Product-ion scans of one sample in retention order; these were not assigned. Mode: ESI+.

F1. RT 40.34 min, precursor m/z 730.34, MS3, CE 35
strong (10-100%): m/z 712.3616, 694.4028
weak (0-10%): m/z 613.3462, 595.1380, 496.2863, 702.1343, 514.1484, 676.4500, 684.2032, 666.2095

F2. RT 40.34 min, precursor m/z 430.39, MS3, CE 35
strong (10-100%): m/z 421.4085, 148.0518, 412.2576, 407.3809
weak (0-10%): m/z 397.2985, 344.0909, 173.1473, 307.8473, 316.1681, 424.8500

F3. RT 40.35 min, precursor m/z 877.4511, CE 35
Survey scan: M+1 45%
strong (10-100%): m/z 712.3477, 730.3596, 694.2952, 613.3732, 631.3832, 859.5000, 595.1967, 677.4357
weak (0-10%): m/z 498.3190, 702.3563

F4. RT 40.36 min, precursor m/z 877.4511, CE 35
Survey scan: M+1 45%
strong (10-100%): m/z 730.3637, 712.3754, 694.3505, 613.2888, 713.4457, 631.3013, 731.4255, 595.2526, 859.4519
weak (0-10%): m/z 677.4016

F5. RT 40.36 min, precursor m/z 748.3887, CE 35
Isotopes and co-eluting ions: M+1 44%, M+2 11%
strong (10-100%): m/z 617.3483, 421.1952, 328.2372, 457.2403, 730.3965, 731.4259, 292.1725, 439.2101, 713.4113
weak (0-10%): m/z 600.3482

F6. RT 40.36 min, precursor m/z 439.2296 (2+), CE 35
strong (10-100%): m/z 730.3495, 712.3895, 516.2220, 430.2148, 362.1130, 463.2792, 415.1524, 631.3315, 677.3950, 147.9303

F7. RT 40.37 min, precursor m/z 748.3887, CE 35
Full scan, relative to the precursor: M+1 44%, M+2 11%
strong (10-100%): m/z 617.3123, 421.1924, 328.2134, 457.2889, 730.4236, 618.3912, 731.4089, 292.1539, 439.2683, 422.2820

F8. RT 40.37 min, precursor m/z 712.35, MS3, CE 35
strong (10-100%): m/z 694.4100, 613.2435, 595.3127, 684.3447, 676.3786, 666.3472
weak (0-10%): m/z 581.2415, 599.4294, 677.4815, 577.2050

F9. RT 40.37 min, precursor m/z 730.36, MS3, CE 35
strong (10-100%): m/z 712.5439, 694.3605
weak (0-10%): m/z 514.1934, 613.3483, 711.9036, 579.1700, 676.2869, 498.2184, 397.2368, 595.2634

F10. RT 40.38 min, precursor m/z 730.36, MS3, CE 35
strong (10-100%): m/z 712.3665, 694.3624
weak (0-10%): m/z 613.3426, 595.2298, 496.1907, 514.3625, 676.2543, 498.3596, 597.3461, 579.2400

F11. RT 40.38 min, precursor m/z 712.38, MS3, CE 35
strong (10-100%): m/z 694.3930, 613.1813, 595.2407, 676.3879
weak (0-10%): m/z 684.3435, 577.2188, 695.2925, 581.1076, 498.1356, 480.2542

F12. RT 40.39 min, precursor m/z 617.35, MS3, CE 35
strong (10-100%): m/z 599.2571, 437.1606, 421.2139, 600.3718, 589.2465, 488.2673, 471.1367, 443.1022, 292.2220, 572.1911

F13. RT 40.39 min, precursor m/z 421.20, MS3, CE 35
strong (10-100%): m/z 292.1418, 404.2585, 275.1175, 403.2983, 376.2371
weak (0-10%): m/z 393.2165, 320.1525, 180.9867, 386.2526, 258.1089

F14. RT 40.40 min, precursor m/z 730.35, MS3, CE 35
strong (10-100%): m/z 712.4344, 694.4379
weak (0-10%): m/z 595.3173, 684.2714, 613.4588, 514.3632, 498.1332, 577.3194, 702.1757, 397.3168

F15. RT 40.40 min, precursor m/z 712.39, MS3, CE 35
strong (10-100%): m/z 694.4011, 684.4980, 676.6852, 552.5568
weak (0-10%): m/z 613.2271, 595.4434, 560.4261, 625.4318, 496.4927, 564.1715

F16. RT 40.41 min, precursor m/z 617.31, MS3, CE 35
strong (10-100%): m/z 599.3077, 600.2629, 437.1359, 589.4727, 421.2248, 471.0467, 292.1013, 488.2671, 443.1865, 409.3953

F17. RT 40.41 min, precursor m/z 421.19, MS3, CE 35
strong (10-100%): m/z 292.1194, 404.2086, 275.1575, 403.2236
weak (0-10%): m/z 393.2124, 258.2596, 386.2551, 136.0437, 320.0130, 387.2851

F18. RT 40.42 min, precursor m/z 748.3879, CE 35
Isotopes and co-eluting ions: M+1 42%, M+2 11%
strong (10-100%): m/z 617.3583, 421.2192, 328.2663, 457.2632, 730.4397, 731.4107, 292.1657
weak (0-10%): m/z 439.2453, 589.2419, 599.2495

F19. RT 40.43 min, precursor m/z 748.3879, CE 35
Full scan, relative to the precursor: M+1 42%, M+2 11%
strong (10-100%): m/z 617.3311, 421.2158, 328.2684, 457.2670, 730.4189, 618.3615, 731.4147, 292.1987, 422.3105, 458.2719

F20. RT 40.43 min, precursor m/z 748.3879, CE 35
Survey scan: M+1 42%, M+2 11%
strong (10-100%): m/z 619.4719, 732.4231, 422.1847, 618.4783, 329.3167, 328.3474, 423.1938, 733.4591, 458.2798, 459.3795

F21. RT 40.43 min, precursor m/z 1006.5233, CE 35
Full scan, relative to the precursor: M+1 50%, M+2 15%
strong (10-100%): m/z 825.4502, 808.4583, 737.4006, 754.3995, 807.5684, 712.4023, 989.5149, 736.4760, 709.5296, 790.5242

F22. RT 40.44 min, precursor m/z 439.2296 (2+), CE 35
strong (10-100%): m/z 730.3688, 430.2604, 712.4247, 516.3369, 463.2049, 362.1522, 631.3904, 415.2858, 148.0314, 397.1996

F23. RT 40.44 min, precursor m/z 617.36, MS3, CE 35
strong (10-100%): m/z 599.3370, 600.3384, 437.0743, 589.3356, 421.1887, 488.4125, 292.0823, 471.1451, 391.1115, 258.1805

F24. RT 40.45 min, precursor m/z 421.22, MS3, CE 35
strong (10-100%): m/z 292.1951, 404.3257, 275.1017, 403.3658, 386.1983, 393.2688
weak (0-10%): m/z 376.2339, 258.1015, 181.1556, 293.2491

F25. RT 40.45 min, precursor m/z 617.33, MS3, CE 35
strong (10-100%): m/z 599.3444, 600.4014, 589.3364, 421.1697, 437.1834, 471.1293, 488.3831, 292.2108, 443.1049, 409.1584

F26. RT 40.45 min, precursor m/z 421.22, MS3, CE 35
strong (10-100%): m/z 292.1143, 404.2466, 275.1591, 403.2325, 393.1842, 386.2063, 376.2310
weak (0-10%): m/z 274.4737, 320.2712, 405.3502

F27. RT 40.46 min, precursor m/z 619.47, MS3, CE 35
strong (10-100%): m/z 601.3572, 591.3747, 602.3782, 423.2665, 439.0783, 422.1717, 574.3907, 473.0493, 421.1300, 438.0754

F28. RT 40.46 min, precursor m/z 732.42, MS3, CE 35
strong (10-100%): m/z 715.3677, 704.4667, 601.3625, 423.3121, 714.4041, 552.2222, 696.2153, 394.2601, 535.5296, 329.4295

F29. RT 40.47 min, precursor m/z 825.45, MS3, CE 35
strong (10-100%): m/z 808.5541, 807.6106, 790.6931, 791.6564, 661.4979, 565.4057, 580.6517, 806.8800, 712.4030, 694.5403

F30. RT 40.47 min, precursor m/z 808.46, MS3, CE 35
strong (10-100%): m/z 790.4811, 791.3091, 780.4612, 721.3767, 606.6349, 520.8673, 763.5591, 764.2388, 634.7062, 631.4803

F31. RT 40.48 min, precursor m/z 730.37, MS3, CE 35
strong (10-100%): m/z 712.4523, 694.3356
weak (0-10%): m/z 613.2528, 702.4223, 595.4799, 684.6459, 599.4766, 468.2630, 577.0486, 425.3279

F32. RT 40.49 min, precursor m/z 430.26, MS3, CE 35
strong (10-100%): m/z 421.3197, 407.4095, 412.4333, 422.2836, 234.1902, 397.3268
weak (0-10%): m/z 409.2555, 342.8880, 172.6835, 344.4011

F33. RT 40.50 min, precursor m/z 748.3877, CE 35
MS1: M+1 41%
strong (10-100%): m/z 617.3965, 421.2603, 328.2943, 457.2631, 730.3740, 292.0877, 731.4840, 439.2843
weak (0-10%): m/z 713.4186, 599.3445

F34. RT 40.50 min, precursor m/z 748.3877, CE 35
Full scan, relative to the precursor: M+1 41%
strong (10-100%): m/z 617.3063, 421.1859, 328.1805, 457.3132, 618.3365, 731.4265, 730.4337, 422.3037, 458.3611, 329.2933

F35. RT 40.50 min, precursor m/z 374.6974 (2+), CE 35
strong (10-100%): m/z 617.3547
weak (0-10%): m/z 365.6278, 131.9736, 309.1851, 421.2755

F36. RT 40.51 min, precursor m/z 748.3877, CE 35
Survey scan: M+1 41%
strong (10-100%): m/z 619.3203, 732.4306, 422.1899, 618.2988, 329.2488, 328.2194, 423.2999, 459.3694, 458.3231, 421.1124

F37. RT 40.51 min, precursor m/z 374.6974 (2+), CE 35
strong (10-100%): m/z 617.3160, 618.3298, 365.7203
weak (0-10%): m/z 132.0403, 309.1053, 421.2489

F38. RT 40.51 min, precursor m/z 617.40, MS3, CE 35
strong (10-100%): m/z 599.4327, 600.4364, 437.0481, 589.2948, 488.2001, 421.2040, 292.1606, 471.4114, 409.0534, 258.0842

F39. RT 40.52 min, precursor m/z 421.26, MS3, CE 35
strong (10-100%): m/z 292.0920, 404.2217, 275.1480, 403.3524, 393.2496
weak (0-10%): m/z 386.3341, 376.2542, 280.3615, 320.3752, 258.1083

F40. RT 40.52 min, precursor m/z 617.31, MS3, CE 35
strong (10-100%): m/z 600.3542, 599.3286, 421.1884, 437.1359, 589.3063, 471.1957, 488.2615, 292.1948, 258.0911, 443.1246

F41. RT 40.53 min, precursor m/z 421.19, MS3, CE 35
strong (10-100%): m/z 292.1341, 404.2931, 275.1533, 403.2323
weak (0-10%): m/z 393.0079, 376.3436, 320.2703, 386.2022, 181.0279, 258.0425

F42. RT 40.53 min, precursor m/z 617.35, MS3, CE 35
strong (10-100%): m/z 599.2929, 589.2458, 437.0275, 600.2949, 421.2788, 443.2038, 488.2991, 471.3395, 292.1924, 409.2224

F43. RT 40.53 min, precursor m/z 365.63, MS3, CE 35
strong (10-100%): m/z 318.9462, 343.3271
weak (0-10%): m/z 351.8579

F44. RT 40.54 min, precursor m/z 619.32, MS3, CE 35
strong (10-100%): m/z 601.2682, 602.3068, 473.2811, 590.9372, 422.4726, 437.8705, 472.3404, 445.2078, 423.5090, 439.0314

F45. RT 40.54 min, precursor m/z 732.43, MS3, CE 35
strong (10-100%): m/z 715.3477, 714.4784, 687.4816, 532.4971, 704.5256, 552.3821, 586.3712, 551.5931, 617.5272, 572.0296

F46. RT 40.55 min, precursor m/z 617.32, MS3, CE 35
strong (10-100%): m/z 599.5086, 589.3692, 437.0989, 421.1752, 600.3576, 292.1024, 471.1780, 488.2501, 409.2210, 443.1532

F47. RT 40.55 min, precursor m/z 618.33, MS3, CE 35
strong (10-100%): m/z 600.3021, 599.4656, 601.3224, 437.0167, 590.4221, 421.2523, 589.4189, 443.1578, 472.1669, 258.2869

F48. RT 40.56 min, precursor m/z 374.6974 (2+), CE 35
strong (10-100%): m/z 617.2894
weak (0-10%): m/z 132.0573, 365.6143, 309.1735

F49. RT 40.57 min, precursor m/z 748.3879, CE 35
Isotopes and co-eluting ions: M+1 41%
strong (10-100%): m/z 618.3881, 619.3291, 422.2141, 732.3931, 328.1765, 329.2148, 458.2443, 421.1281, 423.2683, 617.3912

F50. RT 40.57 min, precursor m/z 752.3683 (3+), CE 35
strong (10-100%): m/z 958.3287, 884.7891
weak (0-10%): m/z 1006.7635, 341.2431, 1969.2047, 1951.5912, 1975.9426, 621.8354, 671.4900

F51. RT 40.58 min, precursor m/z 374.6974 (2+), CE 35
strong (10-100%): m/z 617.2970, 618.3828, 365.6314
weak (0-10%): m/z 131.9640, 309.0505

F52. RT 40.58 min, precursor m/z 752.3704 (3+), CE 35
strong (10-100%): m/z 958.2453, 1995.7454, 1006.7361
weak (0-10%): m/z 884.6601, 1999.8356, 341.2907, 1991.5814, 819.1177, 621.9188, 671.5439

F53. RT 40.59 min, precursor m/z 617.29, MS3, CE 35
strong (10-100%): m/z 589.3096, 600.2545, 421.2623, 599.3583, 437.1172, 488.3461, 471.2316, 292.0785, 443.1580, 409.2354

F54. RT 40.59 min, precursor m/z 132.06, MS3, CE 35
strong (10-100%): m/z 86.0324

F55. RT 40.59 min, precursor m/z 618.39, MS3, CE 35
strong (10-100%): m/z 600.3235, 507.3468, 601.4255, 438.1849, 436.9429, 590.3615, 391.3968, 309.0925, 421.3394, 420.7125

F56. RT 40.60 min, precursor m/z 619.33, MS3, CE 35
strong (10-100%): m/z 601.2415, 602.4902, 591.4138, 600.3221, 473.2785, 489.4847, 423.2953, 421.0420, 439.2322, 292.2164

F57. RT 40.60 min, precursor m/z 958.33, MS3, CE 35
strong (10-100%): m/z 853.2814, 944.2889, 935.3730, 844.0811, 940.2631, 941.1729, 936.0287, 901.4637, 949.1357, 892.9338

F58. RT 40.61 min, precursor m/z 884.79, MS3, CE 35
strong (10-100%): m/z 870.7833, 779.6306, 765.5919, 737.0334, 723.8915, 803.5240, 780.6223, 867.5703, 827.8784, 735.0151

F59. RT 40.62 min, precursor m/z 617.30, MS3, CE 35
strong (10-100%): m/z 589.3855, 600.2950, 437.1188, 599.3227, 421.1133, 471.1536, 488.3510, 409.1649, 292.1474, 443.1672

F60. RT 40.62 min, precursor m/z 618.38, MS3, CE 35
strong (10-100%): m/z 590.3606, 422.1458, 438.1750, 600.4308, 421.2593, 601.3705, 599.5098, 437.1812, 573.1001, 426.4196

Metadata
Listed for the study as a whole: food metagenome, blank sample
Acquired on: LTQ-FT (Thermo Fisher Scientific)
This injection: organism: food metagenome; food: Yogurt
Data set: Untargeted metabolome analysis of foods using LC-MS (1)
